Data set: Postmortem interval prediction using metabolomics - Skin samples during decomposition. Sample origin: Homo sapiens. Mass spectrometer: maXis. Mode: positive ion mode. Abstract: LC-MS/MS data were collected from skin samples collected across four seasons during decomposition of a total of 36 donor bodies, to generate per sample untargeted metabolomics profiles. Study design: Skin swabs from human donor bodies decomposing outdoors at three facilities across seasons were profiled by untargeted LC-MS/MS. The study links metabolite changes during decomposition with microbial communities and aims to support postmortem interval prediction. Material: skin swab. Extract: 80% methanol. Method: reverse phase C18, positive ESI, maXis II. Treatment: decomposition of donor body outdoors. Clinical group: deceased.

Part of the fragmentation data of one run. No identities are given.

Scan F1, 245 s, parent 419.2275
87.0808[13]
125.0714[11]
149.0637[18]
157.0892[10]
163.0755[16]
167.0747[11]
171.0942[12]
175.0677[10]
176.0925[15]
188.1437[9]
189.1080[12]
201.0290[11]
213.0764[18]
213.1013[44]
227.1339[47]
228.0882[10]
231.1177[69]
232.1275[25]
233.0827[13]
242.1565[11]
245.1392[100]
246.1351[17]
248.1421[9]
261.0908[11]
265.0859[10]
286.0909[9]
295.0684[10]
296.0745[9]
317.1012[9]
383.1931[20]
389.1782[10]
399.1870[9]
399.2272[9]
401.2116[40]
402.2263[23]
417.2246[12]

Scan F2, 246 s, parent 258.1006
97.0587[23]
105.0121[18]
105.0348[54]
106.0366[16]
117.0451[16]
117.0845[21]
160.9905[67]
163.0789[73]
164.0676[23]
164.0843[57]
165.0519[16]
171.0303[23]
171.0517[20]
174.0501[23]
178.9903[38]
180.0077[28]
189.1035[36]
196.8095[26]
196.9863[41]
197.0105[59]
198.0189[56]
199.0183[22]
202.0184[22]
207.0450[20]
215.0269[100]
216.0227[17]
217.0071[18]
217.0313[23]
219.0422[20]
229.1950[16]
234.8944[19]
239.1299[20]
239.1641[23]
240.1136[22]
241.1416[38]
258.0974[94]

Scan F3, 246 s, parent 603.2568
101.0572[2]
112.0876[1]
143.0908[1]
177.1217[1]
182.9668[2]
210.0819[1]
212.1278[1]
219.0054[1]
237.1159[2]
255.1567[1]
261.0571[4]
261.1098[22]
262.0392[1]
262.1083[5]
313.0692[1]
324.2223[1]
327.1385[2]
332.1232[1]
363.1857[2]
364.1719[1]
365.1334[100]
365.1874[4]
366.0920[5]
366.1362[15]
366.2013[2]
367.1319[3]
367.1795[4]
368.2071[2]
368.6646[2]
370.2589[1]
392.0996[1]
426.1718[2]
491.2750[1]
567.3436[2]
585.1818[1]
588.3915[1]

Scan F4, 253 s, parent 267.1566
95.0876[12]
115.0277[2]
121.0610[7]
125.1299[7]
177.1088[8]
179.1416[11]
183.0963[5]
189.0901[4]
197.1205[9]
231.1389[7]
248.1248[7]
249.1098[7]
249.1343[4]
249.1559[7]
250.1359[4]
251.2077[10]
265.2265[11]
267.1542[100]

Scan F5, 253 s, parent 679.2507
81.0722[3]
99.0489[3]
131.0745[3]
155.0865[3]
161.1066[3]
171.0873[4]
171.1154[3]
173.0921[4]
191.0767[3]
193.1230[4]
197.0735[4]
213.0354[3]
225.1237[4]
243.1233[3]
245.1311[3]
261.1603[3]
309.1379[3]
327.2055[3]
337.1039[75]
338.0657[6]
338.1193[7]
349.1924[4]
351.1980[6]
361.1207[3]
363.1775[4]
365.1403[100]
366.1048[12]
366.1416[14]
366.8844[3]
367.1390[3]
387.2045[4]
399.2064[4]
443.1257[4]
577.3035[3]
665.3828[3]
677.3619[3]

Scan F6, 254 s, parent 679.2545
105.0692[3]
143.0707[3]
149.0536[3]
183.1222[4]
193.0746[3]
229.0360[3]
230.8701[3]
235.1476[3]
241.0742[3]
243.0898[3]
272.1655[4]
317.1714[3]
321.1585[3]
321.9298[3]
337.0157[3]
337.1044[66]
338.0980[7]
348.2309[3]
351.2184[4]
353.2425[3]
363.2134[4]
365.1376[100]
365.2049[3]
366.1074[3]
366.1443[13]
367.1268[5]
367.1975[5]
382.7408[2]
408.1985[2]
435.2112[3]
443.2439[2]
459.0919[3]
459.2729[3]
476.0896[3]
526.1891[2]
676.3535[2]

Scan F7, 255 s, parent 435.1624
123.1144[1]
133.1003[1]
163.1462[1]
174.1748[1]
175.0718[1]
175.1092[1]
183.1434[1]
207.1378[1]
208.0920[1]
231.1831[1]
233.0779[2]
235.1380[2]
243.1479[1]
275.0740[1]
277.1125[1]
283.1608[1]
288.1400[1]
295.1379[1]
296.1544[1]
317.0575[1]
317.1215[1]
340.1548[1]
363.2066[1]
377.1525[1]
392.2426[1]
415.2671[1]
417.1950[1]
417.2663[1]
420.2795[1]
433.1335[1]
433.2279[3]
433.2661[3]
435.1624[100]

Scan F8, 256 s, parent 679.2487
83.0505[3]
95.0492[2]
95.0713[3]
107.0873[3]
109.0573[3]
136.0611[3]
161.0655[2]
161.1003[2]
184.0925[3]
195.1048[4]
199.1127[2]
213.1459[3]
245.1406[3]
245.1984[2]
246.1467[3]
309.0782[2]
313.1717[3]
319.1621[2]
321.1717[3]
333.0842[2]
337.0329[5]
337.1035[61]
338.1007[8]
363.1680[4]
365.1353[100]
365.2055[3]
366.1422[21]
367.1281[2]
367.2079[2]
381.2001[3]
437.1140[3]
437.1708[4]
473.2155[3]
513.2693[3]
601.3354[3]
677.3650[3]

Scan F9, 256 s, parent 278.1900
105.0740[21]
143.0108[17]
149.0917[19]
161.0613[13]
165.0664[11]
178.0695[20]
179.0791[15]
191.0876[26]
204.0842[19]
205.1622[9]
207.1068[14]
217.0679[17]
218.1120[22]
233.0870[13]
233.1183[35]
233.1379[23]
234.1451[31]
234.1789[8]
237.1508[13]
243.0677[16]
251.2408[15]
261.2297[22]
278.1859[100]

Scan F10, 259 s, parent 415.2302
97.1046[37]
99.0427[29]
101.0683[24]
105.0279[35]
179.0036[25]
189.1173[34]
193.0871[33]
199.0876[24]
217.1010[34]
227.1228[69]
233.0887[25]
235.1416[36]
239.1197[37]
241.1467[24]
245.1156[28]
251.2069[24]
261.1095[100]
262.0977[25]
271.1588[24]
276.0988[28]
295.1475[25]
296.2474[29]
313.0959[36]
319.1772[25]
320.1493[28]
337.2219[25]
345.0983[24]
355.1469[25]
357.1719[34]
360.1929[31]
387.1198[28]
397.2335[29]
413.0789[28]
413.1458[25]
413.1725[25]
413.2108[33]

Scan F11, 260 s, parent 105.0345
105.0335[100]
105.0608[13]

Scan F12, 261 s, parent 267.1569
99.0394[2]
109.0668[10]
123.0798[5]
139.1059[8]
153.0802[7]
169.0884[7]
171.0434[8]
190.0892[10]
193.0764[4]
209.1179[6]
220.1267[5]
224.0993[7]
233.1582[7]
233.2264[5]
249.1162[4]
249.1442[9]
267.1552[100]

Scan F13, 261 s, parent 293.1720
123.0403[18]
145.1037[17]
147.0781[25]
163.0756[13]
165.0756[15]
177.0930[18]
179.0863[18]
179.1450[18]
183.1029[28]
186.0386[22]
197.0158[13]
213.1728[15]
215.0246[13]
218.1561[20]
219.0825[22]
223.1961[15]
224.9715[9]
232.0922[22]
233.1430[12]
235.1308[100]
237.2246[21]
241.2126[4]
251.1947[19]
259.1760[21]
277.1570[32]
277.1953[18]
287.1154[14]
291.1605[27]

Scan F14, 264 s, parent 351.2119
111.0469[4]
119.0824[4]
137.0689[3]
157.0740[4]
166.0928[4]
169.0826[4]
173.0874[2]
183.1010[5]
184.1376[4]
187.0610[3]
195.0898[6]
196.1143[2]
207.1106[4]
211.1539[4]
222.1078[4]
229.1566[7]
235.0941[2]
238.0020[4]
242.1273[4]
248.0584[4]
251.0738[4]
255.1195[3]
264.9506[3]
267.1485[2]
268.7517[2]
311.1574[3]
324.1601[5]
333.1976[2]
334.1808[2]
334.2371[4]
335.1974[2]
347.1328[3]
349.1194[4]
349.1520[11]
349.1788[10]
351.2107[100]

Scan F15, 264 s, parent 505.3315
134.0972[2]
143.0772[3]
160.9884[3]
167.0841[2]
179.0542[3]
207.0674[2]
213.1259[2]
223.1401[3]
230.1616[2]
245.1810[3]
247.1395[4]
255.1710[4]
265.1251[4]
267.1617[8]
269.1420[3]
280.0834[2]
285.0993[3]
287.1198[2]
297.1336[3]
299.2032[3]
316.1412[3]
321.1153[3]
339.1884[3]
341.2150[3]
347.1910[3]
349.2222[3]
368.2311[3]
369.2511[4]
381.0715[3]
406.1601[2]
407.2081[2]
431.2930[2]
445.2772[3]
467.2062[3]
503.2961[11]
505.3362[100]

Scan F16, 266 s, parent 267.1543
155.0308[10]
181.1244[23]
191.1082[10]
205.1874[10]
238.0346[3]
249.1484[4]
250.1548[6]
267.1566[100]

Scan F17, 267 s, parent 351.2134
99.0788[10]
113.1007[11]
125.1012[7]
135.0480[11]
151.0582[5]
157.0156[9]
179.0941[11]
181.1186[7]
187.1087[8]
205.1030[7]
217.0856[13]
226.0965[8]
235.0477[7]
243.1412[8]
243.9633[8]
244.2164[8]
251.1177[9]
251.1941[7]
257.1544[7]
274.1493[10]
287.1295[7]
289.2098[7]
292.1564[7]
293.1655[9]
311.1723[8]
315.1647[11]
318.0954[8]
331.2017[10]
331.2386[6]
333.1328[8]
333.1745[12]
334.2121[6]
334.3158[7]
335.1018[10]
349.1858[37]
351.2112[100]

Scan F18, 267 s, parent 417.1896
121.0901[10]
123.0437[11]
149.0605[9]
163.0774[9]
181.0494[18]
191.0567[9]
209.0822[8]
217.1385[11]
227.1054[9]
231.1119[8]
233.0661[8]
234.0827[16]
241.1313[9]
242.1511[9]
243.1518[12]
260.1269[8]
261.1143[8]
298.2226[11]
347.2153[7]
351.1084[9]
353.1032[10]
354.1691[7]
354.2339[7]
358.1413[8]
381.2406[7]
384.2129[10]
388.2198[8]
394.1009[8]
396.2019[8]
398.2579[9]
399.2471[9]
401.2624[16]
415.1301[12]
415.1640[11]
415.2496[7]
417.1853[100]

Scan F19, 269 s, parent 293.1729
107.0949[30]
111.0860[13]
112.0781[14]
123.0356[37]
137.0959[24]
157.0658[23]
165.0959[26]
170.1172[17]
177.0599[31]
179.1059[24]
181.0761[24]
183.1013[30]
191.1024[34]
195.1443[17]
197.1384[25]
217.1268[21]
219.1828[18]
221.1201[23]
235.1296[31]
241.1573[20]
247.1406[24]
251.1422[62]
257.1468[28]
257.1979[15]
273.0712[19]
275.1042[21]
275.1429[18]
275.2090[17]
276.9836[36]
277.1626[26]
277.1880[32]
285.0550[10]
287.0990[31]
291.1581[25]
291.1968[16]
293.1713[100]

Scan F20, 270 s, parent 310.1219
82.9750[4]
100.0227[19]
111.0833[4]
115.9869[4]
116.0145[22]
118.0300[29]
127.0939[4]
133.0594[5]
138.0699[4]
139.0596[3]
155.1050[6]
160.9868[6]
166.8672[4]
166.9567[100]
167.9584[5]
171.0561[4]
171.1148[4]
184.9711[8]
189.1226[7]
197.9926[7]
199.0604[4]
199.1489[4]
212.1704[4]
223.0154[16]
223.0594[5]
224.0309[8]
232.1377[6]
241.0261[3]
249.0658[3]
254.0581[31]
267.2787[4]
275.1847[7]
275.2083[5]
279.0889[18]
291.1920[6]
293.2049[6]

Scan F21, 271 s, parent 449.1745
139.0909[2]
163.0778[3]
164.1121[2]
175.1112[2]
193.1220[2]
203.1268[3]
205.0851[2]
223.1054[2]
227.1223[2]
233.0841[2]
239.0959[2]
241.0690[2]
241.1118[2]
241.1413[5]
245.1306[8]
246.1268[2]
251.0925[2]
255.1489[2]
259.1484[11]
260.1761[2]
261.1565[2]
262.1325[2]
276.1924[2]
284.1430[2]
292.1758[2]
333.0885[16]
337.1011[2]
367.1683[2]
371.0533[2]
411.2357[5]
429.2497[4]
430.2537[2]
447.2400[5]
447.2708[4]
447.3053[5]
449.1787[100]

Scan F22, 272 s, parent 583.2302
107.0858[7]
131.0725[7]
133.1003[6]
167.0812[6]
183.1167[10]
189.0158[6]
189.0643[6]
191.1017[6]
201.1184[10]
203.1006[6]
233.0805[7]
261.0822[7]
267.1492[16]
268.1465[9]
268.1757[8]
284.1034[7]
332.1001[7]
336.8611[7]
337.0941[12]
338.0937[8]
373.1902[8]
403.1541[10]
405.2599[8]
407.1935[6]
442.0616[8]
459.1671[6]
463.1888[8]
509.2910[7]
515.3680[7]
523.1948[13]
547.3990[6]
559.0721[6]
565.2858[6]
581.2504[15]
581.3602[22]
583.2352[100]

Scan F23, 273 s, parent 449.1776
86.1010[7]
89.0060[4]
119.0713[5]
125.0910[6]
137.1205[5]
155.1007[6]
180.0842[6]
182.0530[4]
203.1187[6]
210.0511[4]
227.1441[4]
239.1174[5]
241.1295[5]
243.0637[5]
245.1421[6]
247.1422[4]
259.1594[7]
276.1503[6]
276.1951[4]
277.1930[6]
291.1536[6]
330.0800[4]
331.1530[4]
333.1090[5]
334.0928[4]
336.1530[4]
349.1521[6]
349.1921[4]
375.1731[5]
405.2707[5]
413.2088[4]
429.2460[8]
447.2025[7]
447.2307[6]
447.2640[6]
449.1787[100]

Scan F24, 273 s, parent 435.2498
113.0950[17]
135.1241[22]
149.0481[26]
165.0295[22]
167.0868[15]
169.0715[16]
207.1052[20]
218.0561[20]
227.1382[16]
233.0623[17]
236.1273[21]
243.0889[33]
245.1175[16]
253.0219[15]
258.1044[26]
261.0771[18]
262.0445[19]
273.1146[28]
279.1998[17]
283.0739[20]
289.1232[16]
294.1177[31]
307.1177[17]
317.1405[16]
317.1833[18]
321.1751[22]
350.1979[16]
373.2007[17]
382.2907[19]
406.1577[18]
415.2340[18]
416.2180[19]
417.2551[17]
433.1472[38]
433.2129[47]
433.2520[100]

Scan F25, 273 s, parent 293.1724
91.0555[28]
105.0381[25]
107.0753[20]
123.0411[31]
137.0927[18]
147.1038[19]
149.1369[29]
151.0667[47]
165.0833[22]
166.0868[21]
167.1053[24]
173.0900[19]
176.1164[31]
177.0947[21]
179.0952[27]
181.1284[25]
183.1011[51]
188.0931[18]
192.1295[23]
210.1193[24]
215.0188[19]
215.0604[26]
233.0788[24]
233.1629[25]
234.1496[18]
235.0121[29]
235.1300[35]
251.1610[25]
253.1567[21]
269.1061[25]
275.1672[54]
275.1951[58]
276.1988[40]
277.2158[27]
291.1941[25]
293.1705[100]

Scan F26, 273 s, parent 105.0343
105.0118[29]
105.0367[100]
105.0725[50]
105.2023[5]

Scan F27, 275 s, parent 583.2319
123.0390[20]
171.0229[14]
181.1027[14]
184.0992[11]
209.1195[14]
227.1245[15]
233.0775[11]
248.1033[15]
267.1510[17]
295.0191[16]
311.1271[12]
337.1105[19]
339.1107[13]
343.1643[14]
347.1046[12]
348.1950[15]
349.1477[12]
365.1318[20]
403.1692[16]
410.1867[17]
411.1766[16]
420.2455[13]
455.1246[11]
463.1747[45]
463.8040[14]
523.1989[34]
523.2354[28]
524.1699[14]
545.3859[12]
567.3488[15]
580.3550[17]
581.2084[14]
581.2576[16]
581.3309[43]
581.3760[27]
583.2282[100]

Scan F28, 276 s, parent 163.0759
89.0574[25]
105.0289[100]
105.9556[10]

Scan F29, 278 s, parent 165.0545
105.0376[27]
109.0286[15]
162.0100[18]
165.0574[100]

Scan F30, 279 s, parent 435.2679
79.0652[6]
163.0778[4]
188.0814[3]
210.1164[4]
229.1477[4]
230.1986[3]
231.1135[5]
231.1640[4]
233.0628[6]
243.0349[3]
245.1387[5]
249.1019[4]
249.1398[4]
251.3035[4]
263.1182[4]
268.0943[4]
275.0829[6]
282.1046[3]
289.1398[4]
296.2004[4]
297.2028[4]
318.1740[4]
341.1546[3]
351.1516[5]
351.2125[4]
359.1932[4]
375.2264[5]
399.1505[6]
403.2476[5]
416.2313[3]
417.2642[6]
418.2317[6]
433.1616[10]
433.2561[15]
433.3308[5]
435.2725[100]

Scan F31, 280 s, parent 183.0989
95.0817[14]
97.9748[10]
152.0516[10]
165.0816[37]
176.9864[17]
183.0973[100]

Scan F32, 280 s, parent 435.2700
171.0765[7]
189.0919[4]
189.1651[5]
195.0780[5]
195.1051[5]
199.0806[4]
204.0485[5]
219.1001[6]
227.9062[4]
229.1266[4]
233.0671[6]
249.1356[5]
251.1236[4]
256.1622[4]
264.1551[4]
277.1473[5]
292.1193[5]
293.1346[6]
293.1696[5]
295.1302[5]
319.1609[5]
319.1796[5]
331.1777[5]
336.1905[5]
350.3453[4]
377.2091[5]
390.2173[4]
412.1664[4]
415.2255[4]
417.2539[12]
418.2025[5]
428.7238[4]
433.1764[5]
433.2534[26]
433.3076[8]
435.2666[100]

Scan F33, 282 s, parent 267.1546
101.0603[84]
105.0343[45]
139.1133[84]
211.1064[52]
214.1581[73]
220.0975[69]
224.8696[66]
229.0793[34]
230.9898[66]
231.2195[64]
233.1476[73]
248.1204[82]
249.1489[100]
251.1616[31]
251.1935[92]
254.0342[56]
254.0796[55]
263.0421[27]

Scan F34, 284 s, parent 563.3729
149.0645[20]
173.1080[27]
177.0848[20]
209.1063[20]
233.0609[20]
233.0840[27]
257.2157[21]
260.1455[23]
261.0605[25]
261.0978[27]
277.1484[18]
286.2622[25]
329.1471[21]
335.1651[28]
337.0999[24]
349.1893[20]
352.2069[42]
353.0400[33]
353.1049[100]
353.1544[23]
353.2008[36]
354.1096[36]
356.2092[27]
365.1357[25]
366.1306[20]
373.1536[36]
388.1808[19]
398.2202[22]
401.1986[19]
402.2276[18]
437.2202[18]
447.2563[26]
545.3435[18]
546.3690[18]
547.3206[26]
561.3412[91]

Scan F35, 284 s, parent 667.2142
124.0863[7]
180.0995[14]
227.1455[9]
250.1353[8]
256.0248[7]
333.1791[10]
335.2092[16]
337.1071[100]
337.1924[12]
338.0136[7]
338.1215[9]
339.1756[15]
346.0325[7]
347.1602[8]
347.1875[7]
351.2163[18]
353.0999[61]
353.1959[39]
354.1006[14]
369.1537[8]
383.2072[7]
387.1625[8]
427.2444[7]
429.1956[10]
431.1657[7]
489.1831[7]
489.2179[7]
527.1913[8]
530.2568[7]
549.2305[11]
609.2521[35]
610.1555[8]
610.2495[11]
663.3398[7]
665.3531[8]
665.4356[11]

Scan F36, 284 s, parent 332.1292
97.1030[9]
121.0504[5]
125.0689[12]
125.0898[6]
143.1099[6]
149.0600[100]
150.0628[16]
155.1045[11]
159.1145[8]
165.0542[27]
166.0527[9]
167.0459[5]
175.0072[8]
180.1424[11]
185.1287[5]
189.1047[11]
194.1230[8]
201.0639[6]
204.1399[5]
220.0149[6]
256.2041[5]
278.2262[8]
279.2382[7]
280.1923[5]
289.0999[7]
295.1920[10]
295.2254[10]
303.9087[6]
313.2025[16]
314.1763[4]
314.2034[6]
315.1212[5]
316.1833[7]
317.0530[9]
326.2139[7]
330.2184[9]

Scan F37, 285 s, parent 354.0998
112.0836[41]
113.0629[28]
121.0260[24]
139.0691[37]
152.1003[30]
156.1116[25]
159.1185[30]
161.0669[22]
163.0801[29]
165.0881[30]
167.0910[39]
178.0949[29]
183.0816[20]
187.0619[28]
196.9893[19]
197.1194[23]
199.1335[34]
201.0972[34]
203.1396[19]
204.9990[34]
205.1281[26]
212.0992[38]
217.0810[26]
237.0801[28]
275.9993[37]
279.2453[24]
295.2272[25]
297.1095[30]
297.1799[24]
301.1716[22]
305.1632[24]
315.0856[19]
319.2090[41]
352.1936[31]
352.2161[30]
354.1006[100]

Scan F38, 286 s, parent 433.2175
108.0870[26]
118.0778[31]
123.1028[29]
123.1188[22]
125.0929[24]
137.0988[24]
150.1110[26]
151.1091[25]
171.1011[32]
177.0891[21]
223.0924[50]
227.1020[27]
227.1282[100]
228.1317[42]
235.1287[22]
243.1217[37]
243.1569[45]
244.1564[21]
245.0873[25]
245.1348[28]
245.1718[22]
246.1391[38]
258.1586[33]
265.1573[28]
269.1050[28]
274.1415[22]
303.0363[22]
303.1576[27]
310.0113[28]
331.1389[24]
413.1870[55]
413.2584[94]
414.2599[38]
421.0865[21]
431.2044[68]
433.2180[70]

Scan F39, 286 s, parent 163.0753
105.0331[79]
122.0968[6]
163.0775[100]

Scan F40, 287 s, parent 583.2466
121.0997[3]
135.0887[3]
166.0835[2]
183.1226[3]
189.1154[3]
227.0669[3]
227.1565[2]
234.1400[4]
243.1554[2]
249.0656[3]
257.0952[3]
261.1180[4]
267.1503[11]
269.1380[8]
285.0233[3]
330.1403[2]
335.0894[4]
337.0095[3]
337.1031[100]
337.2318[7]
338.1031[26]
347.1830[3]
355.1712[3]
383.2270[3]
390.2669[4]
404.1648[3]
414.2441[2]
433.2572[3]
435.2318[3]
507.2351[3]
561.3792[2]
565.3089[3]
568.2946[2]
580.3420[5]
581.3098[5]
581.3531[10]
